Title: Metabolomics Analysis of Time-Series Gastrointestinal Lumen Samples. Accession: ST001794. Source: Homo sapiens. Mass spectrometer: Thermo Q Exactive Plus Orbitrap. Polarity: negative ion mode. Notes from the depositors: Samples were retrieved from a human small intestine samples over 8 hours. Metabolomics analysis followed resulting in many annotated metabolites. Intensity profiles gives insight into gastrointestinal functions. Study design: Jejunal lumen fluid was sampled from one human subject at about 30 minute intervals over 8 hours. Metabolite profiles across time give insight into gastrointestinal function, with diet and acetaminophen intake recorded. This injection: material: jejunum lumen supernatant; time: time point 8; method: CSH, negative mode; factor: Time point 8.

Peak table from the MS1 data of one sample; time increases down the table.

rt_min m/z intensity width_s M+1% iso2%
1.50 227.2002 9.8e6 4 15 1
1.52 171.1010 2.1e6 4 9 -
1.55 172.9562 3.6e6 13 - -
1.55 154.9456 2.3e6 6 - -
1.55 265.2160 2.0e6 4 19 -
1.55 212.1281 1.4e6 9 - -
1.56 313.2159 7.9e6 4 24 3
1.56 325.2732 4.4e6 3 23 3
1.57 580.3595 9.8e6 4 33 7
1.57 154.9456 2.3e6 20 - -
1.59 478.2916 4.6e6 4 24 4
1.60 327.2313 2.7e7 4 25 3
1.62 411.2732 6.0e7 3 25 5
1.62 387.2290 2.0e7 4 23 29
1.62 397.2574 9.1e6 3 24 4
1.67 313.2158 8.7e6 3 26 3
1.68 507.4394 5.9e6 3 36 6
1.68 529.4213 2.4e6 3 33 -
1.68 353.1947 1.9e6 4 19 -
1.69 253.2159 4.7e8 4 18 1
1.69 335.2188 7.6e6 4 20 2
1.69 349.2035 6.8e6 4 16 80
1.69 321.2031 1.4e6 4 - -
1.70 212.1291 1.4e6 9 - -
1.70 605.4764 6.6e6 3 38 9
1.72 411.2733 3.9e7 3 24 5
1.72 387.2290 1.0e7 3 22 33
1.72 397.2575 4.5e6 3 25 8
1.75 301.2158 1.6e6 3 23 -
1.77 568.3596 5.5e6 4 30 6
1.80 303.2315 1.1e8 4 22 2
1.80 385.2343 2.2e6 4 29 -
1.85 387.2734 3.4e7 3 24 4
1.85 363.2293 9.5e6 3 22 32
1.85 373.2577 4.7e6 3 19 7
1.89 241.2159 6.7e6 3 18 -
1.90 377.2147 6.9e6 6 24 27
1.92 280.5219 2.8e6 3 - -
1.92 277.9506 2.7e6 3 - -
1.92 345.2397 1.4e6 2 - -
1.93 279.2315 2.4e9 4 20 2
1.93 559.4706 7.6e7 3 42 7
1.93 361.2344 1.6e7 5 28 -
1.93 375.2190 1.6e7 5 23 -
1.93 581.4527 1.4e7 4 38 -
1.93 315.2081 5.0e6 3 33 50
1.93 347.2184 3.1e6 5 - -
1.93 611.5053 2.8e6 3 - -
1.93 453.1962 1.6e6 5 - -
1.93 325.2372 1.6e6 5 - -
1.94 301.2157 1.7e6 6 - -
1.94 304.2108 1.6e6 3 - -
1.95 607.4923 7.5e6 3 36 6
1.95 363.2292 4.2e6 4 - -
1.96 387.2734 2.1e7 3 24 4
1.97 373.2578 1.8e6 3 21 -
1.97 212.1306 1.5e6 28 - -
2.00 329.2472 3.1e6 3 25 3
2.01 154.9457 2.3e6 6 - -
2.03 172.9563 3.1e6 6 - -
2.03 212.0641 1.9e6 20 - -
2.06 325.2733 4.1e6 3 22 -
2.07 633.5078 2.0e6 2 41 -
2.08 399.2733 6.1e7 4 24 3
2.08 396.2739 3.0e6 3 29 -
2.09 413.2889 4.8e8 3 26 4
2.09 389.2447 4.7e7 4 24 31
2.09 141.0152 4.6e6 24 - -
2.10 621.5076 1.8e7 3 46 11
2.10 349.2345 3.4e6 3 21 -
2.11 267.2317 1.1e8 4 18 2
2.11 363.2192 1.7e6 3 17 -
2.11 437.2889 3.2e6 3 27 -
2.11 365.2148 2.0e6 4 21 20
2.15 154.9457 2.1e6 4 - -
2.15 172.9563 3.2e6 3 - -
2.17 212.0855 1.6e6 23 - -
2.18 327.2889 5.5e6 3 21 2
2.19 582.3753 2.7e7 3 31 6
2.19 568.3598 2.0e6 3 37 -
2.20 413.2888 4.4e8 3 26 4
2.20 399.2733 5.1e7 4 24 3
2.20 389.2447 3.7e7 4 21 30
2.20 391.2868 4.8e6 22 25 -
2.20 715.5303 2.1e6 3 38 -
2.20 396.2740 2.0e6 3 26 -
2.21 487.3369 2.2e6 3 26 -
2.23 305.2472 2.9e7 3 23 2
2.23 480.3074 2.8e7 4 26 4
2.25 401.2891 1.0e7 4 24 4
2.25 267.2317 3.0e6 3 15 -
2.25 387.2736 1.7e6 4 23 -
2.26 377.2447 4.2e6 3 22 32
2.28 172.9563 3.3e6 4 - -
2.28 154.9457 2.3e6 3 - -
2.31 323.2187 3.0e6 2 - -
2.31 212.0172 1.5e6 14 - -
2.32 258.2502 1.9e7 4 - -
2.32 352.2226 4.7e6 5 - -
2.32 609.5077 1.8e6 4 - -
